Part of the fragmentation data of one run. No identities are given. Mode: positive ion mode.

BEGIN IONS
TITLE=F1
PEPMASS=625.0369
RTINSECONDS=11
393.9713 4
477.9904 6
540.0078 15
558.0162 5
622.0284 100
623.0331 33
END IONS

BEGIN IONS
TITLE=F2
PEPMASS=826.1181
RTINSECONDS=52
188.0698 38
189.0735 4
205.0970 10
622.0284 100
623.0308 15
END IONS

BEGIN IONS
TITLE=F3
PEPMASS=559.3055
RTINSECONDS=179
110.0716 20
196.1420 12
197.1289 21
200.1390 24
201.1225 100
202.1255 17
225.1221 25
229.1191 30
246.1604 18
357.1745 31
END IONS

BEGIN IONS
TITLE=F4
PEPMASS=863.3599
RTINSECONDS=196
130.0653 38
136.0756 27
234.1460 25
242.0766 31
274.1188 100
302.1116 52
359.1345 46
420.2265 24
817.3837 27
863.3573 30
END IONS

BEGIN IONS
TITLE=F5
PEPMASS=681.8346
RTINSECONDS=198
129.1020 19
143.0804 10
169.0949 9
171.1098 11
242.1506 10
373.1270 9
494.2258 18
540.0065 11
622.0280 100
623.0302 16
END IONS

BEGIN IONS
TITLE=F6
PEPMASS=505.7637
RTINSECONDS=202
120.0792 100
121.0832 13
197.1258 15
199.1076 21
227.0984 24
249.1205 11
258.1458 12
267.1486 28
373.2115 34
474.2528 18
END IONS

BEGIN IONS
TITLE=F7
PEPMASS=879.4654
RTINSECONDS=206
136.0749 46
183.1463 51
249.1589 31
260.1981 32
277.1552 32
585.3621 37
740.8869 100
741.3920 74
741.8917 31
879.4722 29
END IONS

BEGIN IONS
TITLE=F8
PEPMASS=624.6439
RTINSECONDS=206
477.9879 4
540.0055 12
622.0283 100
623.0313 15
END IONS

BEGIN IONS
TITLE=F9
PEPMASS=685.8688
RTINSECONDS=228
84.0456 11
110.0688 12
120.0823 14
129.1009 15
215.1401 25
333.0591 19
585.3181 12
622.0254 100
622.9656 12
623.0329 24
END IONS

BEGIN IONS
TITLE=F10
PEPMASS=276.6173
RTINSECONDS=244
104.0604 6
119.0707 12
120.0793 5
137.0448 11
166.0766 5
182.0944 14
183.1021 100
184.1052 24
197.1178 38
198.1208 16
END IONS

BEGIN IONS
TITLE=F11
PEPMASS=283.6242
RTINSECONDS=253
119.0725 10
158.0947 7
183.1012 8
196.1117 13
197.1184 100
198.1206 22
211.1332 17
212.1377 13
214.1239 6
END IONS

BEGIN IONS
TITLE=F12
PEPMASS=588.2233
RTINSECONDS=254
116.0679 4
171.1110 5
197.1161 13
210.1283 12
211.1337 100
212.1374 22
462.2637 7
506.2546 9
558.0264 6
END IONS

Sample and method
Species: Mus musculus
Instrument: impact
Study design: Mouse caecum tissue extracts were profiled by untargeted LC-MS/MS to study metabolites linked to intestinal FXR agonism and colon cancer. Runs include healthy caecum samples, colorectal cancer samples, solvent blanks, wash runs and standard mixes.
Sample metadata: health: healthy; extract: methanol-water (1:1); method: C18 RP-UHPLC, Bruker Maxis Impact, positive ESI; material: caecum tissue
Data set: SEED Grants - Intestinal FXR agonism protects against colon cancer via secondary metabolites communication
